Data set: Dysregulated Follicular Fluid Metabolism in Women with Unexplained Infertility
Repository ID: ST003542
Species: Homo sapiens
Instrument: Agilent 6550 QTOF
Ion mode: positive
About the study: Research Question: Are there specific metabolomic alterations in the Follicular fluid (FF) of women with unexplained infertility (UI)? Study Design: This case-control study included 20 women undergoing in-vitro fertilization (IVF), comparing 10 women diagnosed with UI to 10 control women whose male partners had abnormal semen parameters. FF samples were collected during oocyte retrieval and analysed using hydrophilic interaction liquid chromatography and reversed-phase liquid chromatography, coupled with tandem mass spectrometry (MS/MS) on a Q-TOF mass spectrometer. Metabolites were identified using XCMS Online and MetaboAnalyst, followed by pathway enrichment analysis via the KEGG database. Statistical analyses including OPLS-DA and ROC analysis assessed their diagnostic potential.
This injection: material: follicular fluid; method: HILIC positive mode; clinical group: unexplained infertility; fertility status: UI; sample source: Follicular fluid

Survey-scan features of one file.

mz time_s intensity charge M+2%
326.3751 55 1.6e4 - -
663.4488 59 1.2e5 1 9
304.2968 59 5.1e4 1 -
332.3282 59 1.4e4 - -
685.4298 59 1.3e4 - -
372.2405 59 1.1e4 - -
338.3392 62 4.7e5 1 -
599.3861 62 2.3e5 - -
540.5307 62 1.1e5 - -
512.4991 62 5.7e4 - -
596.5924 62 3.5e4 1 -
882.5622 62 3.4e4 - -
634.4470 62 3.1e4 - -
590.4207 62 3.0e4 - -
678.4730 62 2.7e4 - -
546.3949 62 2.6e4 - -
722.5001 62 2.5e4 - -
526.4263 62 2.2e4 1 -
570.4523 62 1.9e4 1 -
482.4007 62 1.9e4 - -
440.4057 62 1.9e4 - -
614.4782 62 1.9e4 - -
512.4112 62 1.8e4 - -
556.4368 62 1.7e4 - -
270.2764 62 1.6e4 - -
468.3854 62 1.6e4 - -
600.4618 62 1.5e4 1 -
441.7842 62 1.3e4 - -
658.5035 62 1.3e4 1 -
424.3592 62 1.1e4 - -
644.4877 62 1.0e4 - -
624.6230 62 1.0e4 - -
609.2781 66 8.4e6 1 8
389.2483 66 2.3e5 1 -
367.2661 66 1.8e5 1 -
442.3339 66 1.4e5 1 -
384.2924 66 1.4e5 - -
500.3750 66 5.7e4 - -
352.3175 66 5.4e4 - -
631.2576 66 5.2e4 - -
447.2890 66 4.7e4 - -
425.3070 66 4.6e4 - -
139.1215 66 3.9e4 - -
336.3227 66 3.8e4 - -
376.3136 66 3.0e4 1 -
881.2361 66 2.9e4 - -
768.5308 66 2.4e4 - -
360.2347 66 2.3e4 - -
607.2597 66 2.2e4 - -
502.3704 66 2.1e4 - -
608.2655 66 1.9e4 - -
625.2701 66 1.6e4 1 -
122.0951 66 1.3e4 - -
415.2088 68 3.6e6 1 3
437.1907 68 1.0e6 1 4
274.2721 68 7.9e5 1 -
119.0843 68 7.6e5 1 -
316.2097 68 5.1e5 1 -
432.2352 68 4.3e5 1 4
130.1576 68 3.8e5 1 -
453.1642 68 3.3e5 1 8
302.3027 68 2.4e5 1 -
485.3545 68 1.9e5 1 5
330.3338 68 1.8e5 1 -
150.1262 68 1.4e5 1 -
288.2869 68 8.9e4 - -
309.2243 68 7.8e4 - -
511.3133 68 7.0e4 1 -
358.3644 68 6.2e4 1 -
135.0787 68 5.8e4 - -
281.1359 68 5.6e4 1 -
359.2688 68 4.2e4 - -
397.2008 68 3.2e4 - -
281.1930 68 3.0e4 - -
258.2766 68 2.7e4 1 -
148.1104 68 2.7e4 - -
105.0685 68 2.7e4 - -
384.7686 68 2.6e4 - -
115.0527 68 2.5e4 - -
387.1779 68 2.3e4 - -
318.2971 68 2.3e4 - -
356.3485 68 2.1e4 - -
273.1649 68 2.1e4 - -
272.2555 68 2.0e4 - -
529.3792 68 1.6e4 - -
117.0685 68 1.6e4 - -
244.2611 68 1.5e4 - -
392.3097 68 1.5e4 - -
254.2455 68 1.4e4 - -
103.0530 68 1.3e4 - -
286.3072 68 1.3e4 - -
182.1881 68 1.1e4 - -
107.0842 68 1.1e4 - -
158.1158 68 1.0e4 - -
516.2920 71 3.2e5 1 5
459.2454 71 2.4e5 - -
245.1339 71 1.9e5 1 -
530.3071 71 1.4e5 1 -
114.0899 71 1.0e5 - -
217.1679 71 9.4e4 - -
473.2626 71 9.1e4 - -
246.2403 71 9.1e4 - -
474.2789 71 7.2e4 - -
488.2964 71 7.1e4 1 -
272.1832 71 6.8e4 - -
289.1595 71 6.0e4 1 -
116.1057 71 5.6e4 - -
446.2496 71 5.2e4 1 -
230.2455 71 5.1e4 - -
188.0902 71 5.1e4 - -
303.1748 71 4.4e4 - -
243.1809 71 4.2e4 2 -
259.1495 71 4.1e4 - -
156.0639 71 3.6e4 - -
346.2190 71 3.5e4 1 -
170.1239 71 3.1e4 2 -
382.4118 71 2.8e4 - -
223.1517 71 2.5e4 - -
218.2091 71 2.4e4 - -
461.2649 71 2.4e4 - -
248.2194 71 2.3e4 - -
388.2506 71 2.0e4 - -
489.3292 71 1.9e4 - -
344.2246 71 1.7e4 - -
476.3009 71 1.7e4 - -
184.1242 71 1.7e4 - -
338.1483 71 1.6e4 - -
521.3301 71 1.5e4 - -
103.0744 71 1.2e4 - -
520.3278 71 1.1e4 - -
147.0998 71 1.1e4 - -
327.1983 71 1.1e4 - -
441.3273 71 1.1e4 - -
231.1184 74 2.5e5 1 -
293.2407 74 7.5e4 1 -
209.1368 74 3.4e4 - -
275.1439 74 3.0e4 - -
261.1282 74 2.9e4 - -
133.0825 74 2.3e4 - -
290.2658 74 2.0e4 - -
143.1525 74 1.8e4 - -
181.0239 74 1.7e4 - -
126.0999 74 1.6e4 - -
786.5937 74 1.6e4 - -
126.0898 74 1.6e4 - -
253.1618 74 1.6e4 - -
814.6243 74 1.5e4 - -
350.1709 74 1.4e4 - -
453.2719 74 1.3e4 - -
283.1729 74 1.3e4 - -
263.1032 74 1.2e4 - -
323.1732 74 1.1e4 - -
176.1256 74 1.1e4 - -
305.1533 74 1.1e4 - -
297.1448 74 1.1e4 - -
241.1460 74 1.1e4 - -
217.1026 77 1.1e5 - -
100.0746 77 8.9e4 - -
195.1205 77 3.9e4 - -
187.0919 77 3.5e4 - -
185.1271 77 3.0e4 - -
118.0857 77 2.8e4 - -
239.1462 77 2.4e4 - -
227.1729 77 1.7e4 - -
163.1211 77 1.5e4 - -
207.1095 77 1.4e4 - -
173.0766 84 5.6e4 1 -
123.0536 84 2.5e4 - -
218.1710 84 1.5e4 1 -
246.2041 87 1.1e5 1 -
154.0483 87 1.3e4 - -
153.0643 92 1.4e5 1 -
208.1523 92 1.0e5 1 -
160.1313 92 1.3e4 - -
340.2561 92 1.3e4 - -
136.0379 92 1.2e4 - -
250.9852 96 1.6e4 - -
287.0709 96 1.3e4 - -
202.1786 100 2.7e6 1 1
102.0902 100 5.3e4 - -
249.0742 100 4.3e4 1 5
235.0590 104 2.8e5 1 3
262.0692 104 1.2e4 - -
333.1057 104 1.0e4 1 -
171.1476 108 1.2e5 1 -
114.1265 108 1.3e4 - -
112.0750 108 1.2e4 - -
146.0796 108 1.1e4 - -
158.0616 114 9.1e4 1 5
175.0882 114 6.7e4 1 5
144.1001 114 1.6e4 1 -
205.1158 114 1.1e4 - -
171.1111 117 5.1e4 1 -
104.1064 138 7.3e6 1 -
158.1520 146 6.6e4 1 -
232.9828 152 1.3e4 1 -
130.1076 157 9.7e5 1 -
113.0805 157 2.9e4 - -
159.1110 164 1.2e4 - -
150.1110 170 2.6e4 1 -
